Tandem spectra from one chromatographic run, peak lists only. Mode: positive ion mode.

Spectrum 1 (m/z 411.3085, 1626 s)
89.052;23
91.043;20
107.050;48
109.095;20
121.075;24
135.074;22
271.149;100
291.220;62
292.282;20
295.281;22
307.226;22
310.050;19
350.306;24
352.303;27
364.238;22
395.292;28
397.297;33
409.299;96

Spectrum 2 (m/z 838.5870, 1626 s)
133.092;6
292.242;6
423.295;6
425.221;14
426.215;5
437.320;100
438.320;25
439.314;8
821.563;6
838.580;24

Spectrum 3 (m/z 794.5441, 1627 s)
131.100;5
133.093;5
261.219;6
282.851;5
291.235;8
376.303;4
389.249;6
391.270;5
392.271;5
425.201;13
426.210;6
447.317;5
485.344;5
661.426;8
701.474;12
777.526;13
778.537;10
794.549;100

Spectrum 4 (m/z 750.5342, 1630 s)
291.224;5
321.245;3
389.264;3
424.316;2
425.214;15
426.219;9
437.298;3
487.288;3
502.349;2
538.483;2
657.475;4
658.463;3
733.506;12
734.522;9
735.513;3
747.542;7
748.558;6
750.525;100

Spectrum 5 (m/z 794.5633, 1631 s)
121.062;5
133.086;2
135.080;2
291.225;7
292.228;3
308.187;1
317.234;2
333.235;2
335.248;3
393.292;2
429.254;2
600.428;2
643.435;2
701.462;4
702.481;4
777.550;5
778.546;8
794.554;100

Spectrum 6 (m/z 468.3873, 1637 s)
107.077;4
133.088;16
283.173;50
284.182;6
291.232;17
299.258;17
301.275;10
315.172;11
363.310;7
407.339;11
451.357;100
452.360;24
453.368;7
455.325;5
466.419;4

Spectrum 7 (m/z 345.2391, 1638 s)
103.041;3
105.027;10
105.101;5
132.081;5
145.092;5
147.121;6
196.080;5
260.966;4
262.244;1
262.957;1
268.248;2
276.195;3
299.206;5
311.241;4
328.253;3
329.106;5
343.338;2
345.241;100

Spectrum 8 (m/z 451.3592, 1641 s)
91.054;5
274.108;4
283.172;4
414.326;5
449.271;100

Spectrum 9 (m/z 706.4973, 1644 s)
121.063;3
131.067;2
133.082;3
291.227;8
299.214;4
333.248;2
389.258;2
485.300;2
555.391;5
565.519;2
573.389;4
613.427;10
614.433;6
689.476;16
690.468;9
703.545;4
704.503;4
706.497;100

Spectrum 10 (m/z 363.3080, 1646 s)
91.048;100
103.056;20
105.078;41
107.102;19
110.054;18
119.085;22
135.078;24
274.210;17
276.250;18
277.199;16
280.247;25
295.207;17
309.167;26
321.217;16
324.214;17
345.267;21
361.190;36
361.367;18

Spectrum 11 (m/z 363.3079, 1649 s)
99.043;29
105.062;17
107.058;32
109.118;27
132.088;24
133.079;58
267.078;9
295.221;47
298.992;12
306.058;12
307.721;11
311.081;8
319.277;12
327.289;14
343.292;12
347.265;18
361.128;25
361.258;100

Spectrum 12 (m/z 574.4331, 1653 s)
270.026;39
291.235;56
292.224;24
297.243;83
305.252;31
311.179;34
315.170;27
335.258;70
336.258;33
355.205;100
356.213;34
372.228;25
441.331;23
481.347;57
482.348;49
499.371;44
554.442;30
557.402;76

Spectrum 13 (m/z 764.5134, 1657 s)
130.038;4
297.236;9
374.299;6
389.266;8
390.267;3
411.280;3
423.302;6
430.337;5
455.355;3
493.247;3
555.359;3
631.423;6
744.544;4
747.482;6
748.554;3
761.872;8
762.524;8
764.515;100

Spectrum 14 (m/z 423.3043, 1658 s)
107.077;1
108.042;1
116.102;1
121.095;1
267.214;1
270.030;1
281.121;1
308.864;1
318.755;1
331.227;1
351.295;5
352.306;1
365.193;4
369.311;2
370.295;1
407.355;1
421.294;3
423.306;100

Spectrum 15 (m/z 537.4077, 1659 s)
99.042;1
135.077;1
257.225;1
270.185;1
279.251;1
286.295;1
287.263;1
340.085;1
347.988;1
357.131;1
378.220;1
379.323;1
400.153;1
458.280;1
501.345;1
534.561;1
535.373;12
537.404;100

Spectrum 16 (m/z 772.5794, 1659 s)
115.067;42
121.113;20
268.244;20
282.146;18
331.256;21
339.286;18
374.302;52
375.268;21
407.297;22
423.302;97
437.344;19
467.291;19
601.513;100
602.509;47
610.551;22
657.469;20
755.556;31
757.544;22

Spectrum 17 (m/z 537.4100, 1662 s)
278.189;1
296.326;1
423.296;1
519.398;1
523.412;1
534.538;1
535.365;14
537.408;100

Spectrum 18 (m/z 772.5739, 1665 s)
374.298;12
423.305;100
424.304;15
601.513;10
755.540;5
772.569;37

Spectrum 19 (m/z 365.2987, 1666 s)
98.055;29
120.053;39
128.062;28
165.107;38
251.043;39
253.192;39
257.121;35
259.217;34
277.211;35
294.978;15
295.219;100
320.695;14
325.199;30
330.882;17
347.181;28
349.213;29
350.289;15
363.188;32

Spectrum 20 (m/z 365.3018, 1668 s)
117.061;51
118.069;34
121.064;41
127.101;20
251.036;27
263.177;39
277.212;100
287.193;15
291.244;23
294.147;36
295.231;53
295.883;13
296.325;21
321.229;19
324.195;24
329.240;38
347.288;27
348.282;41

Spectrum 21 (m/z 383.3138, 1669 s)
91.050;31
93.062;8
101.056;10
103.051;21
105.066;33
107.054;14
117.067;7
119.044;9
121.062;64
135.083;6
165.091;11
252.045;7
277.213;14
291.227;100
292.228;19
295.221;9
305.241;6
381.250;7

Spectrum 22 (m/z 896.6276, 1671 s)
103.043;73
109.105;80
270.025;63
283.192;62
302.049;88
344.239;68
374.311;70
397.343;68
423.297;98
429.899;68
504.366;62
509.383;100
549.247;67
581.491;60
652.444;78
688.472;63
714.861;70
722.471;70

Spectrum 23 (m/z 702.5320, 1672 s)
119.081;6
299.169;6
317.253;6
335.263;8
352.319;10
374.300;13
375.290;6
487.285;6
503.303;54
504.296;12
561.484;22
562.486;11
613.426;29
671.463;6
685.502;22
686.505;15
689.490;25
702.537;100

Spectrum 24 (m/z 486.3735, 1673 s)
118.077;10
121.065;15
291.224;31
299.260;12
303.228;15
305.244;100
306.253;24
307.252;9
311.187;33
312.175;13
315.176;28
329.195;43
330.201;9
335.251;31
345.279;12
349.268;9
469.349;44
470.345;17

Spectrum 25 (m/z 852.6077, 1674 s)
248.217;65
277.109;52
337.295;52
341.280;50
345.222;57
357.151;48
423.314;72
424.315;56
425.330;56
474.267;45
537.466;47
539.529;45
594.364;52
631.374;66
702.471;100
739.517;49
836.596;65
840.391;57

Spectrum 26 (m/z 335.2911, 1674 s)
105.031;52
254.097;42
303.152;26
308.211;48
317.149;36
318.249;39
319.288;81
333.229;100
333.355;22

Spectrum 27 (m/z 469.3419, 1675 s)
101.056;17
103.053;10
105.069;27
121.061;15
271.158;8
283.165;8
291.224;66
299.258;69
300.252;14
305.244;19
311.184;16
315.180;100
329.193;45
343.214;12
450.452;10
455.320;8
467.335;21
469.337;30

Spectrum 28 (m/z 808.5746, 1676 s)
291.225;10
307.151;6
329.296;6
374.308;10
409.277;13
423.317;27
424.302;15
435.298;10
458.272;7
476.161;7
618.425;6
630.376;6
657.459;8
658.461;13
694.385;7
791.537;12
793.558;8
808.565;100

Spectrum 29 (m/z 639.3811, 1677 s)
111.037;1
256.228;2
264.709;1
272.157;2
309.289;1
316.928;2
331.218;3
352.326;2
353.214;3
359.262;2
443.360;2
572.416;1
618.437;2
621.407;2
623.505;2
636.440;3
637.451;2
639.380;100

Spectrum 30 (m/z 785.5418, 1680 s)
104.102;46
105.028;43
117.088;66
125.005;100
131.071;64
133.085;94
184.080;93
278.240;41
316.693;47
329.306;99
374.272;60
379.901;64
418.281;42
462.264;49
529.325;46
542.173;44
647.397;68
648.421;49

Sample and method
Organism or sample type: Bacteria (unidentified marine isolate)
Instrument: micrOTOF-Q II
This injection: insecticidal activity class: C; medium: A1 liquid medium; method: C18 reverse phase, ESI positive, micrOTOF-Q II; material: bacterial culture extract; extract: ethyl acetate
Project: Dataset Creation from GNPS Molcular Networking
